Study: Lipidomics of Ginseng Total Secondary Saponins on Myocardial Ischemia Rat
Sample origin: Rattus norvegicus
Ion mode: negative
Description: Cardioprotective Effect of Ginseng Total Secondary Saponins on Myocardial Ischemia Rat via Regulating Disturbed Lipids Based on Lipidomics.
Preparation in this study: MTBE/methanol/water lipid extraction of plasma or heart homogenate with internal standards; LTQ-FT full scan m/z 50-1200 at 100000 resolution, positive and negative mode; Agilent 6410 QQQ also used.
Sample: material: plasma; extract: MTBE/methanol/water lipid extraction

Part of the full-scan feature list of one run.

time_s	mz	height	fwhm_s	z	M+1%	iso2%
21	431.317	1.5e3	21	-	-	-
173	775.362	8.8e3	3	-	-	-
196	740.493	6.6e3	4	1	38	-
208	949.673	1.3e4	5	1	46	-
214	1025.535	7.2e3	4	-	-	-
229	740.493	3.9e3	5	-	-	-
229	853.578	1.7e3	13	-	-	-
241	514.285	3.6e3	4	-	-	-
251	514.285	5.8e3	4	-	-	-
259	456.237	1.1e4	8	1	24	-
288	473.228	9.4e3	3	-	-	-
288	713.474	5.8e3	3	-	-	-
296	446.208	1.2e4	6	-	-	-
297	514.196	1.4e4	4	-	-	-
297	502.243	1.2e4	3	-	-	-
297	433.738	9.6e3	3	-	-	-
297	592.212	9.4e3	5	-	-	-
297	636.300	6.6e3	8	-	-	-
298	826.558	8.8e3	6	-	-	-
298	541.215	6.3e3	5	-	-	-
298	508.199	4.7e3	4	-	-	-
298	500.263	3.9e3	4	-	-	-
298	654.182	3.3e3	4	-	-	-
299	853.577	8.1e3	8	-	-	-
305	498.290	6.2e3	4	-	-	-
305	456.231	3.0e3	5	-	-	-
309	451.271	7.6e3	4	-	-	-
312	556.326	7.6e3	4	-	-	-
318	593.131	4.0e3	4	-	-	-
321	713.474	2.3e3	16	-	-	-
323	456.237	1.9e3	9	-	-	-
326	853.578	1.5e3	10	-	-	-
333	838.595	1.5e3	4	-	-	-
341	826.558	1.4e3	16	-	-	-
368	713.475	1.6e3	7	-	-	-
382	826.559	2.1e3	39	-	-	-
387	596.321	4.5e3	5	-	-	-
388	539.396	3.3e3	8	-	-	-
389	660.168	1.7e3	22	-	-	-
398	949.673	3.4e3	77	-	-	-
401	536.300	2.8e3	4	-	-	-
402	512.300	9.6e3	5	-	-	-
412	455.242	2.1e3	4	-	-	-
415	580.288	1.1e4	7	-	-	-
415	529.290	2.5e3	5	-	-	-
420	950.675	1.3e3	10	-	-	-
423	654.303	4.7e3	4	-	-	-
423	538.307	3.8e3	4	-	-	-
427	579.306	1.7e3	7	-	-	-
428	630.303	5.7e3	5	-	-	-
431	554.311	5.9e3	5	-	-	-
431	424.248	5.4e3	4	-	-	-
433	595.290	1.0e4	5	1	21	-
433	475.307	3.7e3	5	-	-	-
434	556.326	6.8e3	7	-	-	-
435	526.316	1.0e4	8	-	-	-
435	555.306	1.0e4	8	-	-	-
435	687.277	4.3e3	5	-	-	-
435	668.274	3.9e3	10	-	-	-
435	674.291	3.2e3	9	-	-	-
435	1031.636	2.6e3	5	-	-	-
436	594.303	2.7e3	7	-	-	-
437	528.287	2.7e3	9	-	-	-
438	804.487	6.2e3	8	-	-	-
440	540.331	5.7e3	10	-	-	-
440	544.269	3.5e3	7	-	-	-
440	950.677	1.5e3	8	-	-	-
443	830.502	6.9e3	7	-	-	-
444	700.306	9.0e3	8	-	-	-
444	1058.653	2.1e3	4	-	-	-
445	694.289	1.5e4	7	-	-	-
445	554.303	1.3e4	5	-	-	-
445	649.309	6.1e3	7	-	-	-
445	762.277	3.4e3	5	-	-	-
447	1045.651	7.4e3	5	1	46	-
447	854.501	1.9e3	5	-	-	-
447	632.358	1.7e3	9	-	-	-
448	594.303	1.4e4	7	1	29	-
448	724.306	6.0e3	7	-	-	-
448	523.401	5.5e3	8	-	-	-
448	1069.650	5.3e3	4	-	-	-
448	673.309	3.9e3	5	-	-	-
448	586.315	3.2e3	7	-	-	-
448	646.290	3.0e3	4	-	-	-
448	672.293	2.9e3	4	-	-	-
448	656.272	1.5e3	4	-	-	-
449	496.269	8.9e3	5	1	24	-
449	476.279	4.9e3	6	-	-	-
449	662.331	3.5e3	4	-	-	-
449	638.332	3.0e3	4	-	-	-
449	658.325	2.9e3	8	-	-	-
450	853.578	1.3e4	16	1	43	-
450	791.490	6.0e3	11	1	41	-
450	627.409	3.5e3	13	-	-	-
450	600.390	2.1e3	7	-	-	-
451	742.289	6.9e3	5	-	-	-
452	602.302	1.2e4	6	1	30	-
452	828.555	3.1e3	12	-	-	-
452	792.394	2.9e3	4	-	-	-
453	827.563	6.4e3	12	-	-	-
453	649.308	5.5e3	4	-	-	-
454	616.292	7.0e3	9	-	-	-
454	564.268	5.7e3	9	-	-	-
454	500.279	5.0e3	5	-	-	-
454	564.251	4.4e3	12	3	83	-
454	612.260	2.3e3	7	-	-	-
455	564.297	1.4e4	10	1	47	-
455	1175.654	1.4e4	6	-	-	-
455	564.362	1.3e4	7	1	29	-
455	504.310	1.3e4	11	-	-	-
455	564.301	1.3e4	10	1	51	-
455	564.370	1.2e4	9	1	34	-
455	564.290	1.0e4	10	1	33	-
455	564.286	9.9e3	9	1	39	-
455	564.381	9.5e3	8	-	-	-
455	564.397	8.8e3	7	-	-	-
455	564.254	7.6e3	11	3	54	-
455	589.309	6.8e3	9	-	-	-
455	564.409	5.5e3	7	-	-	-
455	608.357	5.3e3	10	-	-	-
455	564.440	4.9e3	9	-	-	-
455	564.478	4.7e3	11	-	-	-
455	564.422	4.4e3	13	-	-	-
455	565.248	4.3e3	7	-	-	-
455	589.299	4.1e3	11	-	-	-
455	564.175	4.1e3	5	3	151	-
455	589.399	3.8e3	9	-	-	-
455	564.158	3.5e3	6	3	111	-
455	564.465	3.5e3	8	-	-	-
455	564.221	3.5e3	12	3	81	-
455	587.822	2.9e3	9	3	137	-
455	564.138	2.7e3	11	3	126	-
455	588.043	2.4e3	9	-	-	-
456	744.394	5.4e3	11	-	-	-
457	648.293	5.4e3	10	-	-	-
457	565.352	4.3e3	9	-	-	-
457	564.106	3.5e3	7	3	129	-
457	588.589	3.3e3	8	-	-	-
458	528.310	1.1e4	11	-	-	-
458	524.279	7.5e3	10	-	-	-
458	588.097	3.3e3	4	3	136	-
458	588.088	3.1e3	5	3	143	-
458	588.055	2.7e3	6	-	-	-
459	718.289	1.5e4	9	1	44	-
460	724.306	9.1e3	6	-	-	-
460	716.474	3.3e3	10	-	-	-
460	672.292	3.0e3	6	-	-	-
461	1019.613	1.4e4	6	1	56	-
461	995.613	1.0e4	9	1	65	-
461	1043.612	7.3e3	5	1	75	-
462	826.558	1.5e4	20	-	-	-
464	620.318	8.1e3	5	-	-	-
465	991.601	4.3e3	6	-	-	-
465	1086.677	1.9e3	5	-	-	-
466	541.324	1.4e4	6	-	-	-
466	952.570	9.5e3	6	-	-	-
466	624.292	7.6e3	6	-	-	-
466	457.237	7.3e3	5	-	-	-
466	584.357	6.0e3	6	-	-	-
466	592.293	5.0e3	7	-	-	-
466	579.342	4.4e3	5	-	-	-
466	540.601	2.5e3	5	-	-	-
466	540.082	2.0e3	6	-	-	-
467	586.336	1.4e4	7	-	-	-
467	676.306	1.2e4	7	-	-	-
467	720.395	9.4e3	6	-	-	-
467	1025.636	9.2e3	4	-	-	-
467	1052.655	9.0e3	5	-	-	-
467	598.289	7.5e3	7	-	-	-
467	1017.618	7.4e3	5	-	-	-
467	539.914	1.9e3	6	-	-	-
468	625.309	7.1e3	7	-	-	-
470	614.330	1.4e4	7	1	30	-
470	827.562	9.0e3	16	-	-	-
470	540.049	1.9e3	6	-	-	-
471	1026.606	1.4e4	5	-	-	-
471	1052.622	9.8e3	4	-	-	-
471	949.673	2.3e3	7	-	-	-
472	1003.689	7.9e3	6	-	-	-
472	990.606	6.7e3	5	-	-	-
472	966.660	3.2e3	4	-	-	-
472	978.658	2.2e3	5	-	-	-
473	568.250	1.3e4	6	-	-	-
473	483.777	1.2e4	6	-	-	-
473	663.336	1.1e4	7	-	-	-
473	581.240	7.9e3	4	-	-	-
473	546.268	7.2e3	5	-	-	-
473	567.234	7.0e3	7	-	-	-
473	627.408	6.6e3	9	-	-	-
473	968.516	3.3e3	4	-	-	-
474	619.247	1.2e4	7	-	-	-
474	1006.564	1.1e4	6	-	-	-
474	541.232	6.8e3	11	-	-	-
474	484.267	4.6e3	6	-	-	-
475	828.554	4.9e3	8	-	-	-
477	532.299	9.4e3	16	-	-	-
477	671.292	7.7e3	12	-	-	-
478	720.394	1.2e4	10	-	-	-
478	1027.631	4.7e3	9	-	-	-
478	1036.914	3.8e3	7	-	-	-
